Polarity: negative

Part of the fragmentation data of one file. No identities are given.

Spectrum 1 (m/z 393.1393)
116.9292  55 / 135.0393  57 / 183.0148  25 / 208.9752  16 / 217.0691  17 / 293.0739  19 / 317.1131  19 / 333.1357  24 / 335.1187  100 / 376.1896  21

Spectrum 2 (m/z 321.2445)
119.0535  11 / 183.0166  100 / 197.0281  16 / 239.0853  6

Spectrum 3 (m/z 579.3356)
125.0283  16 / 134.9761  22 / 148.9954  29 / 152.9881  41 / 164.9121  16 / 164.9877  28 / 206.9921  8 / 225.0080  100 / 227.0152  14 / 241.1693  16 / 251.0268  16 / 255.2364  9 / 269.2406  28 / 281.2498  33 / 299.0391  19 / 515.3448  17

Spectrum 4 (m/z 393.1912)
116.9292  55 / 135.0393  57 / 183.0148  25 / 208.9752  16 / 217.0691  17 / 293.0739  19 / 317.1131  19 / 333.1357  24 / 335.1187  100 / 376.1896  21

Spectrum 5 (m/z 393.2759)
114.0170  37 / 179.0120  69 / 186.1022  60 / 198.0377  33 / 235.0972  61 / 238.0067  34 / 277.2195  83 / 293.0641  98 / 335.1144  100 / 358.8889  57 / 368.1033  30 / 375.1834  30

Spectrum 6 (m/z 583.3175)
101.0276  4 / 122.9710  6 / 125.0223  8 / 134.9742  24 / 136.9947  6 / 148.9908  36 / 152.9921  45 / 165.0120  43 / 171.1039  4 / 207.0039  18 / 225.0063  100 / 227.0082  5 / 255.2303  8 / 269.2541  10 / 277.2322  12 / 279.2325  6 / 283.2672  38 / 293.2178  4 / 299.0478  35 / 583.3253  93

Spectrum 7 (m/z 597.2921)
152.9936  5 / 277.2231  7 / 279.2354  100 / 283.2660  14

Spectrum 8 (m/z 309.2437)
183.0133  100

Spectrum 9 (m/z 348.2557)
134.4007  91 / 191.7197  100

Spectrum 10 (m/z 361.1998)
123.0739  29 / 125.1041  17 / 127.1172  16 / 165.1290  26 / 171.1039  85 / 175.1772  46 / 184.0627  24 / 185.1197  76 / 200.0783  20 / 203.0414  40 / 208.9064  29 / 214.9925  27 / 236.1747  43 / 249.2222  73 / 279.2453  100 / 293.2125  74 / 295.2280  33 / 296.8926  49 / 347.2557  31

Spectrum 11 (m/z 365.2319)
108.9166  42 / 155.1163  77 / 156.8996  49 / 193.0932  48 / 198.1809  100 / 216.9263  55

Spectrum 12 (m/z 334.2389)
155.1580  80 / 235.1926  100

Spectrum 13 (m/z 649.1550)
108.0224  25 / 109.0312  20 / 119.0465  34 / 129.0164  7 / 137.0255  10 / 145.0313  8 / 151.0392  5 / 152.0130  52 / 153.0195  75 / 163.0404  62 / 185.0201  4 / 186.9709  6 / 195.0507  26 / 199.0365  9 / 203.0875  17 / 217.0942  6 / 223.1357  4 / 227.0329  6 / 241.0747  5 / 261.0956  5 / 263.1014  4 / 265.1357  9 / 283.0240  7 / 285.0613  100 / 327.1424  5

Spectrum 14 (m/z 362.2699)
102.0603  100 / 109.9352  4 / 244.1141  5 / 252.0923  5 / 260.2174  5 / 271.1230  5 / 274.1406  4 / 316.7617  4 / 326.2582  5

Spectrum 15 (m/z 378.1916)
183.0096  7 / 263.8011  27 / 263.8938  52 / 264.0021  28 / 264.0746  83 / 264.1616  25 / 264.2977  22 / 264.8396  100 / 264.9796  30 / 266.0326  66 / 266.8199  37 / 267.7802  60 / 267.9014  22 / 312.1789  9

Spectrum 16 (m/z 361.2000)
102.0581  100 / 229.2575  33 / 247.2087  19 / 293.2369  26 / 296.7154  47 / 351.1296  71

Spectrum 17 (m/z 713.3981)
269.2503  100

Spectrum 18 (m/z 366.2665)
143.9298  34 / 174.8763  100 / 224.0975  38 / 329.8163  47

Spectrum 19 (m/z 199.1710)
129.6300  34 / 136.9129  60 / 144.6741  27 / 151.7842  48 / 161.0923  42 / 164.6499  100

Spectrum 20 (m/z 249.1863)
139.9904  100 / 226.4024  74

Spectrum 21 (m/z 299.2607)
116.9394  100

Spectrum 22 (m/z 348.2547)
112.1118  35 / 116.9379  100 / 137.0649  35 / 138.9729  31 / 171.9452  45 / 175.8827  55 / 185.1011  57 / 191.0300  87 / 192.1335  32 / 201.1547  34 / 202.9731  62 / 223.2166  57 / 244.1768  77 / 247.9561  58 / 249.1951  39 / 253.8914  83 / 266.8165  86 / 295.2464  71 / 312.8969  34 / 315.6940  45 / 315.9546  45 / 316.1635  61 / 324.1642  77 / 326.4005  53 / 328.7712  74 / 345.2320  35

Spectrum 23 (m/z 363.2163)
303.6974  100

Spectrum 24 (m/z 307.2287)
180.0886  83 / 182.9758  68 / 183.0123  50 / 197.0297  42 / 210.9867  53 / 238.0797  100

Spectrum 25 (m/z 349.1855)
108.0218  90 / 122.0735  100 / 142.0754  62 / 152.0132  78 / 156.0771  73 / 158.1105  57 / 197.0788  55 / 206.0518  57 / 235.9973  31

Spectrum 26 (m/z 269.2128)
120.1471  81 / 120.9602  21 / 172.8387  38 / 196.1797  25 / 197.2050  100 / 209.0165  57 / 211.2603  39 / 213.1368  85 / 219.8243  45 / 234.7419  26

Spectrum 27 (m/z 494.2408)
100.9330  7 / 129.0759  5 / 152.9975  15 / 171.1039  10 / 173.0799  6 / 255.2315  35 / 259.2065  5 / 269.2539  19 / 270.1629  10 / 277.2196  100 / 283.2786  5 / 328.6525  8

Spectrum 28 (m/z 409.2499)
150.9828  7 / 152.9960  100 / 255.2334  8 / 277.2180  22

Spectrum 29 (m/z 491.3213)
255.2346  100 / 277.2189  5

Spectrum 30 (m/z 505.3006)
255.2337  100 / 281.2564  6
